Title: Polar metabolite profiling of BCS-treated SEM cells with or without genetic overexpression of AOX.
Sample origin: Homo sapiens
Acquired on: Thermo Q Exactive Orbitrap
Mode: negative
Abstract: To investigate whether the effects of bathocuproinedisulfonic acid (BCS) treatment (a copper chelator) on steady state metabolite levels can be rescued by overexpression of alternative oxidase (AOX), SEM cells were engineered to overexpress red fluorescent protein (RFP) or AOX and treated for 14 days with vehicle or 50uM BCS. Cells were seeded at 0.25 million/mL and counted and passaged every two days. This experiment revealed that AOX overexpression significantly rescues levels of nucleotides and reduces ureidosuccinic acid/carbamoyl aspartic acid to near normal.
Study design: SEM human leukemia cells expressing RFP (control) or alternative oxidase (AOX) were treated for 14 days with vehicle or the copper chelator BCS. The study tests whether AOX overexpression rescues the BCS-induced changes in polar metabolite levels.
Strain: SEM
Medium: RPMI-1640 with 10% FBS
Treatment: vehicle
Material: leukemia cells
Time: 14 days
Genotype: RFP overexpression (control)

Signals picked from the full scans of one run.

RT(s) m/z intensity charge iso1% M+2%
498 132.868 1.4e5 - - -
498 185.082 1.2e5 - - -
498 133.014 1.2e5 - - -
498 135.945 1.0e5 - - -
498 226.904 9.5e4 - - -
498 333.027 9.4e4 - - -
498 291.083 9.4e4 - - -
498 513.024 9.1e4 - - -
498 148.994 8.4e4 - - -
498 291.008 8.0e4 - - -
498 551.981 7.4e4 - - -
498 150.002 7.4e4 - - -
498 487.993 5.9e4 - - -
500 275.041 1.1e5 - - -
500 144.007 1.2e6 - - -
500 196.986 5.5e5 - - -
500 317.032 3.7e5 - - -
500 92.928 3.4e5 - - -
500 158.993 3.1e5 - - -
500 198.983 2.3e5 - - -
500 183.007 2.2e5 - - -
500 381.080 1.5e5 - - -
500 346.059 1.1e5 - - -
500 398.058 9.1e4 - - -
500 248.054 8.9e4 - - -
500 230.067 8.8e4 - - -
500 385.051 7.2e4 - - -
500 375.038 6.7e4 - - -
500 293.051 6.6e4 - - -
500 322.046 6.6e4 - - -
500 359.042 6.5e4 - - -
500 290.069 6.1e4 - - -
500 329.153 6.1e4 - - -
500 318.048 5.7e4 - - -
500 292.067 5.5e4 - - -
500 440.965 5.4e4 - - -
501 216.993 8.5e5 - - -
501 160.025 7.9e5 - - -
501 371.047 3.3e5 - - -
501 403.061 2.6e5 - - -
501 127.999 1.9e5 - - -
501 214.012 1.8e5 - - -
501 138.015 1.6e5 - - -
501 305.015 1.6e5 - - -
501 405.047 1.5e5 - - -
501 299.021 1.5e5 - - -
501 319.048 1.4e5 - - -
501 375.998 1.2e5 - - -
501 131.024 1.2e5 - - -
501 344.043 1.0e5 - - -
501 320.063 9.1e4 - - -
501 358.016 8.9e4 - - -
501 357.032 8.8e4 - - -
501 281.028 8.0e4 - - -
501 285.025 7.7e4 - - -
501 425.003 7.3e4 - - -
501 438.968 7.1e4 - - -
501 396.045 6.7e4 - - -
501 449.038 6.2e4 - - -
501 464.850 5.7e4 - - -
501 301.037 5.4e4 - - -
503 390.049 1.1e6 - - -
503 344.030 3.3e5 - - -
503 336.058 3.0e5 - - -
503 390.036 1.2e6 - - -
503 345.027 1.1e6 1 11 -
503 379.033 8.9e5 - - -
503 130.023 5.5e5 - - -
503 319.031 4.6e5 - - -
503 389.052 3.3e5 - - -
503 364.041 3.1e5 - - -
503 361.022 2.7e5 - - -
503 378.036 2.6e5 - - -
503 384.050 2.4e5 - - -
503 222.992 2.3e5 - - -
503 397.043 1.3e5 - - -
503 185.987 1.2e5 - - -
503 392.064 1.1e5 - - -
503 171.030 9.3e4 - - -
503 616.088 9.0e4 - - -
503 441.015 8.5e4 - - -
503 249.991 8.5e4 - - -
503 360.038 7.6e4 - - -
503 421.044 7.1e4 - - -
503 373.023 6.2e4 - - -
503 244.985 6.0e4 - - -
503 367.033 6.0e4 - - -
503 407.004 5.6e4 - - -
504 314.025 5.6e4 - - -
504 409.043 1.0e6 1 16 6
504 374.054 3.5e5 1 20 3
504 406.044 3.2e5 - - -
504 408.046 2.9e5 - - -
504 114.020 2.0e5 - - -
504 100.040 1.6e5 - - -
504 161.036 1.3e5 - - -
504 404.044 1.0e5 - - -
504 366.069 1.0e5 - - -
504 216.032 1.0e5 - - -
504 296.015 7.7e4 - - -
504 423.005 6.7e4 - - -
504 201.041 6.5e4 - - -
506 408.060 5.5e5 - - -
506 407.063 1.4e5 - - -
506 381.031 3.3e5 1 21 -
506 247.994 1.7e5 - - -
506 358.039 8.9e4 - - -
506 380.036 8.3e4 - - -
506 424.054 8.0e4 - - -
506 407.027 6.2e4 - - -
506 342.045 6.1e4 - - -
506 294.010 5.7e4 - - -
506 365.009 5.4e4 - - -
507 115.076 5.3e5 - - -
507 116.983 1.5e5 - - -
507 136.004 1.4e5 - - -
507 578.949 1.2e5 1 31 12
507 664.119 1.1e5 - - -
507 390.982 7.0e4 - - -
507 223.134 6.1e4 - - -
509 427.054 1.3e5 - - -
509 372.971 6.9e4 - - -
509 121.029 7.8e5 - - -
509 154.015 4.9e5 - - -
509 304.067 3.1e5 1 22 -
509 116.035 1.3e5 - - -
509 137.024 1.2e5 - - -
509 134.046 1.2e5 - - -
509 244.046 8.0e4 - - -
509 419.988 7.2e4 - - -
511 201.982 1.8e5 - - -
511 93.034 1.8e5 - - -
511 74.991 1.7e5 - - -
511 226.018 1.4e5 - - -
511 173.082 1.2e5 - - -
511 562.954 9.8e4 - - -
511 144.111 9.2e4 - - -
511 177.092 9.1e4 - - -
511 144.030 8.4e4 - - -
511 155.108 7.7e4 - - -
511 290.088 7.3e4 - - -
511 249.170 7.2e4 - - -
511 220.147 7.0e4 - - -
511 170.028 6.2e4 - - -
512 546.957 1.0e5 1 32 -
512 297.883 6.5e4 - - -
512 112.988 9.2e5 - - -
512 141.980 1.4e5 - - -
512 426.070 1.2e5 - - -
512 118.041 1.1e5 - - -
512 506.981 7.6e4 - - -
512 145.087 6.1e4 - - -
514 166.054 2.6e5 - - -
514 231.051 9.7e4 - - -
514 294.994 9.7e4 - - -
514 84.009 8.6e4 - - -
514 99.045 8.0e4 - - -
514 123.902 7.6e4 - - -
514 294.179 6.7e4 - - -
514 270.011 6.7e4 - - -
514 302.958 6.1e4 - - -
515 185.082 1.7e5 - - -
515 166.015 1.2e5 - - -
515 201.052 1.2e5 - - -
515 200.020 1.1e5 - - -
515 564.953 8.9e4 - - -
515 163.113 7.1e4 - - -
515 399.042 5.7e4 - - -
515 198.060 5.7e4 - - -
515 100.004 5.6e4 - - -
515 141.056 5.5e4 - - -
515 387.018 5.4e4 - - -
516 348.057 1.6e5 - - -
517 323.062 1.8e5 - - -
517 151.004 1.5e5 - - -
517 185.118 1.2e5 - - -
517 197.995 1.2e5 - - -
517 125.024 1.1e5 - - -
517 561.970 1.0e5 - - -
517 233.067 1.0e5 - - -
517 405.028 9.0e4 - - -
517 155.035 7.2e4 - - -
517 423.059 6.1e4 - - -
517 164.035 6.1e4 - - -
517 74.025 6.1e4 - - -
517 207.023 5.8e4 - - -
518 308.099 2.9e5 1 13 -
518 143.035 1.7e5 - - -
518 219.015 9.8e4 - - -
518 135.971 8.2e4 - - -
518 133.087 7.9e4 - - -
518 103.040 7.9e4 - - -
518 112.999 7.2e4 - - -
518 166.999 6.7e4 - - -
518 135.045 6.1e4 - - -
518 353.036 5.6e4 - - -
519 423.039 8.4e4 - - -
520 118.051 8.9e5 - - -
520 123.061 5.0e5 - - -
520 335.042 3.0e5 - - -
